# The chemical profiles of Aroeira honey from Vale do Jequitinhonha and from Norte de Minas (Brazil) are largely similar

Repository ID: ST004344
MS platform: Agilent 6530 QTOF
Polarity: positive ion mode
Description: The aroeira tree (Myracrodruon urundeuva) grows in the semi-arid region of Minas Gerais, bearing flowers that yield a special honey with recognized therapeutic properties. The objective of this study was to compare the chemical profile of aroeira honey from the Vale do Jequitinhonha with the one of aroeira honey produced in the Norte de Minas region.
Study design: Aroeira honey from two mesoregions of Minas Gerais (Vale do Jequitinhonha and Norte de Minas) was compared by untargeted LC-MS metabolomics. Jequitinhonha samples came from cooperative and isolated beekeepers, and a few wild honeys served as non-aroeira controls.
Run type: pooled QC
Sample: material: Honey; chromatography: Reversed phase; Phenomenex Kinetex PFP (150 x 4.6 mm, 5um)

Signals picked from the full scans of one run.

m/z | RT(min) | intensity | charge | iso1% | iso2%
219.047 | 5.70 | 1.2e3 | - | - | -
216.124 | 5.70 | 1.1e3 | - | - | -
130.066 | 5.71 | 1.8e3 | - | - | -
252.125 | 5.72 | 1.3e3 | - | - | -
122.967 | 5.73 | 2.0e3 | - | - | -
109.944 | 5.73 | 1.9e3 | - | - | -
175.087 | 5.73 | 1.1e3 | - | - | -
122.097 | 5.73 | 3.9e3 | 1 | 13 | -
231.077 | 5.73 | 2.5e3 | - | - | -
124.040 | 5.73 | 2.1e3 | - | - | -
255.269 | 5.73 | 1.2e3 | - | - | -
301.189 | 5.74 | 1.9e3 | - | - | -
161.060 | 5.74 | 1.8e3 | - | - | -
297.239 | 5.74 | 1.4e3 | - | - | -
478.389 | 5.75 | 3.9e3 | 1 | 31 | -
366.265 | 5.75 | 2.4e3 | 1 | 26 | -
353.305 | 5.75 | 1.2e3 | - | - | -
235.167 | 5.75 | 1.1e3 | - | - | -
158.998 | 5.76 | 1.1e3 | - | - | -
458.421 | 5.77 | 1.2e3 | - | - | -
270.134 | 5.78 | 2.6e3 | - | - | -
149.062 | 5.78 | 1.6e3 | - | - | -
297.242 | 5.78 | 1.5e3 | - | - | -
176.094 | 5.79 | 1.6e3 | - | - | -
166.960 | 5.81 | 1.2e3 | - | - | -
114.951 | 5.81 | 1.1e3 | - | - | -
251.168 | 5.82 | 4.3e3 | - | - | -
126.949 | 5.83 | 1.4e3 | - | - | -
273.184 | 5.83 | 1.3e3 | - | - | -
252.122 | 5.83 | 1.3e3 | - | - | -
299.114 | 5.83 | 2.1e3 | - | - | -
134.942 | 5.83 | 1.3e3 | - | - | -
254.141 | 5.83 | 1.2e3 | - | - | -
141.072 | 5.83 | 1.1e3 | - | - | -
290.111 | 5.84 | 1.7e3 | - | - | -
176.092 | 5.84 | 1.2e3 | - | - | -
120.082 | 5.84 | 1.2e3 | - | - | -
943.990 | 5.84 | 1.2e3 | - | - | -
241.105 | 5.85 | 1.8e3 | - | - | -
170.997 | 5.86 | 1.5e3 | - | - | -
140.958 | 5.89 | 1.4e3 | - | - | -
322.128 | 5.90 | 2.9e3 | - | - | -
234.156 | 5.90 | 1.6e3 | - | - | -
315.156 | 5.90 | 1.4e3 | - | - | -
262.111 | 5.90 | 1.4e3 | - | - | -
214.143 | 5.90 | 1.1e3 | - | - | -
134.893 | 5.91 | 1.7e3 | - | - | -
399.141 | 5.91 | 1.3e3 | - | - | -
126.968 | 5.91 | 1.3e3 | - | - | -
132.045 | 5.91 | 1.2e3 | - | - | -
120.908 | 5.91 | 1.1e3 | - | - | -
543.182 | 5.92 | 2.1e3 | - | - | -
339.157 | 5.92 | 2.1e3 | - | - | -
160.076 | 5.93 | 4.7e3 | - | - | -
130.065 | 5.93 | 1.7e3 | - | - | -
263.095 | 5.93 | 1.3e3 | - | - | -
149.060 | 5.93 | 1.2e3 | - | - | -
177.101 | 5.93 | 1.1e3 | - | - | -
133.928 | 5.94 | 2.5e3 | - | - | -
381.145 | 5.94 | 2.4e3 | 1 | 34 | -
122.968 | 5.94 | 1.7e3 | - | - | -
351.119 | 5.94 | 1.6e3 | - | - | -
310.131 | 5.94 | 1.4e3 | - | - | -
383.146 | 5.95 | 3.7e3 | 1 | 22 | -
224.129 | 5.96 | 4.1e3 | - | - | -
165.055 | 5.96 | 1.8e3 | - | - | -
412.218 | 5.97 | 2.9e3 | 1 | 21 | -
123.044 | 5.97 | 1.7e3 | - | - | -
353.171 | 6.00 | 1.4e3 | - | - | -
178.122 | 6.00 | 1.1e3 | - | - | -
111.045 | 6.00 | 1.7e3 | - | - | -
441.803 | 6.00 | 1.1e3 | - | - | -
313.091 | 6.01 | 2.3e3 | - | - | -
234.157 | 6.01 | 1.7e3 | - | - | -
167.036 | 6.01 | 1.4e3 | - | - | -
122.097 | 6.02 | 2.9e3 | - | - | -
297.241 | 6.02 | 1.9e3 | - | - | -
162.132 | 6.03 | 1.2e3 | - | - | -
105.038 | 6.03 | 1.1e3 | - | - | -
174.102 | 6.03 | 1.1e3 | - | - | -
266.104 | 6.04 | 2.2e3 | - | - | -
152.981 | 6.04 | 1.7e3 | - | - | -
266.108 | 6.05 | 1.9e3 | - | - | -
329.173 | 6.05 | 1.8e3 | - | - | -
216.124 | 6.05 | 1.1e3 | - | - | -
176.091 | 6.05 | 1.2e3 | - | - | -
279.160 | 6.07 | 1.4e3 | - | - | -
167.033 | 6.07 | 1.3e3 | - | - | -
353.304 | 6.07 | 1.2e3 | - | - | -
135.044 | 6.08 | 1.6e3 | - | - | -
252.122 | 6.08 | 1.4e3 | - | - | -
441.300 | 6.08 | 1.1e3 | - | - | -
194.118 | 6.09 | 3.2e3 | - | - | -
511.193 | 6.09 | 2.5e3 | 1 | 33 | -
265.024 | 6.09 | 1.8e3 | - | - | -
206.117 | 6.09 | 1.5e3 | - | - | -
315.157 | 6.09 | 1.1e3 | - | - | -
414.271 | 6.10 | 1.7e3 | 1 | 40 | -
229.156 | 6.10 | 1.4e3 | - | - | -
149.060 | 6.12 | 1.3e3 | - | - | -
214.143 | 6.12 | 1.1e3 | - | - | -
308.115 | 6.14 | 1.6e3 | - | - | -
136.065 | 6.15 | 1.5e3 | - | - | -
180.102 | 6.16 | 1.8e3 | - | - | -
234.160 | 6.16 | 1.1e3 | - | - | -
490.192 | 6.16 | 4.2e3 | 1 | 24 | -
282.122 | 6.16 | 1.5e3 | - | - | -
108.081 | 6.16 | 1.1e3 | - | - | -
141.959 | 6.16 | 1.1e3 | - | - | -
311.075 | 6.17 | 3.9e3 | 1 | 13 | -
313.090 | 6.17 | 2.6e3 | - | - | -
365.107 | 6.17 | 1.5e3 | - | - | -
150.078 | 6.18 | 1.2e3 | - | - | -
419.314 | 6.18 | 1.1e3 | - | - | -
393.298 | 6.19 | 1.9e3 | - | - | -
170.996 | 6.19 | 1.4e3 | - | - | -
173.072 | 6.20 | 3.8e3 | - | - | -
116.931 | 6.20 | 1.6e3 | - | - | -
365.132 | 6.20 | 1.5e3 | - | - | -
107.050 | 6.21 | 1.9e3 | - | - | -
318.156 | 6.21 | 1.2e3 | - | - | -
437.166 | 6.21 | 1.1e3 | - | - | -
174.089 | 6.22 | 1.4e3 | - | - | -
220.098 | 6.23 | 2.2e3 | - | - | -
244.098 | 6.23 | 1.7e3 | - | - | -
126.949 | 6.23 | 1.2e3 | - | - | -
274.109 | 6.24 | 2.6e3 | - | - | -
208.097 | 6.24 | 1.2e3 | - | - | -
246.113 | 6.25 | 4.7e3 | 1 | 21 | -
122.097 | 6.25 | 3.1e3 | - | - | -
121.030 | 6.25 | 3.0e3 | - | - | -
297.240 | 6.25 | 2.3e3 | - | - | -
166.088 | 6.25 | 1.9e3 | - | - | -
315.160 | 6.25 | 1.9e3 | - | - | -
109.945 | 6.25 | 1.6e3 | - | - | -
255.269 | 6.25 | 1.4e3 | - | - | -
261.045 | 6.25 | 1.3e3 | - | - | -
245.078 | 6.25 | 1.2e3 | - | - | -
579.292 | 6.25 | 1.1e3 | - | - | -
264.123 | 6.26 | 5.0e3 | - | - | -
120.081 | 6.26 | 3.6e3 | - | - | -
136.076 | 6.26 | 2.0e3 | - | - | -
232.097 | 6.26 | 1.8e3 | - | - | -
174.092 | 6.26 | 1.5e3 | - | - | -
119.049 | 6.26 | 1.3e3 | - | - | -
315.156 | 6.27 | 1.4e3 | - | - | -
143.072 | 6.27 | 2.2e3 | - | - | -
324.144 | 6.27 | 1.9e3 | - | - | -
178.123 | 6.27 | 1.5e3 | - | - | -
132.081 | 6.28 | 3.8e3 | - | - | -
244.945 | 6.28 | 1.7e3 | - | - | -
159.068 | 6.28 | 1.3e3 | - | - | -
323.125 | 6.29 | 2.1e3 | - | - | -
153.042 | 6.29 | 1.5e3 | - | - | -
166.086 | 6.29 | 1.2e3 | - | - | -
140.956 | 6.31 | 1.7e3 | - | - | -
320.113 | 6.31 | 1.1e3 | - | - | -
138.965 | 6.32 | 1.5e3 | - | - | -
412.219 | 6.32 | 1.2e3 | - | - | -
501.158 | 6.32 | 1.2e3 | - | - | -
339.155 | 6.32 | 2.3e3 | - | - | -
128.951 | 6.35 | 3.7e3 | - | - | -
122.968 | 6.35 | 1.5e3 | - | - | -
347.291 | 6.37 | 4.0e3 | 1 | 21 | -
162.131 | 6.37 | 1.2e3 | - | - | -
152.979 | 6.38 | 1.2e3 | - | - | -
240.124 | 6.43 | 1.4e3 | - | - | -
109.945 | 6.43 | 1.1e3 | - | - | -
122.097 | 6.43 | 3.4e3 | - | - | -
121.029 | 6.43 | 2.4e3 | - | - | -
140.956 | 6.43 | 1.2e3 | - | - | -
255.271 | 6.43 | 1.2e3 | - | - | -
120.045 | 6.45 | 1.2e3 | - | - | -
241.120 | 6.45 | 1.1e3 | - | - | -
381.144 | 6.46 | 1.6e3 | - | - | -
119.049 | 6.46 | 1.3e3 | - | - | -
441.798 | 6.46 | 1.2e3 | - | - | -
315.157 | 6.46 | 1.1e3 | - | - | -
136.075 | 6.47 | 1.5e3 | - | - | -
393.295 | 6.47 | 1.1e3 | - | - | -
232.154 | 6.48 | 2.1e3 | - | - | -
136.077 | 6.48 | 1.4e3 | - | - | -
386.084 | 6.48 | 1.2e3 | - | - | -
190.086 | 6.48 | 1.2e3 | - | - | -
653.245 | 6.48 | 1.1e3 | - | - | -
146.061 | 6.48 | 1.1e3 | - | - | -
232.096 | 6.49 | 1.6e3 | - | - | -
412.217 | 6.50 | 1.3e3 | - | - | -
126.948 | 6.50 | 1.2e3 | - | - | -
473.129 | 6.51 | 2.5e3 | - | - | -
126.969 | 6.51 | 1.1e3 | - | - | -
652.245 | 6.52 | 2.8e3 | - | - | -
133.085 | 6.52 | 1.5e3 | - | - | -
247.116 | 6.52 | 1.4e3 | - | - | -
236.095 | 6.52 | 1.3e3 | - | - | -
145.050 | 6.52 | 1.3e3 | - | - | -
218.081 | 6.52 | 1.3e3 | - | - | -
216.980 | 6.52 | 1.1e3 | - | - | -
694.222 | 6.53 | 2.5e3 | - | - | -
274.108 | 6.53 | 2.2e3 | - | - | -
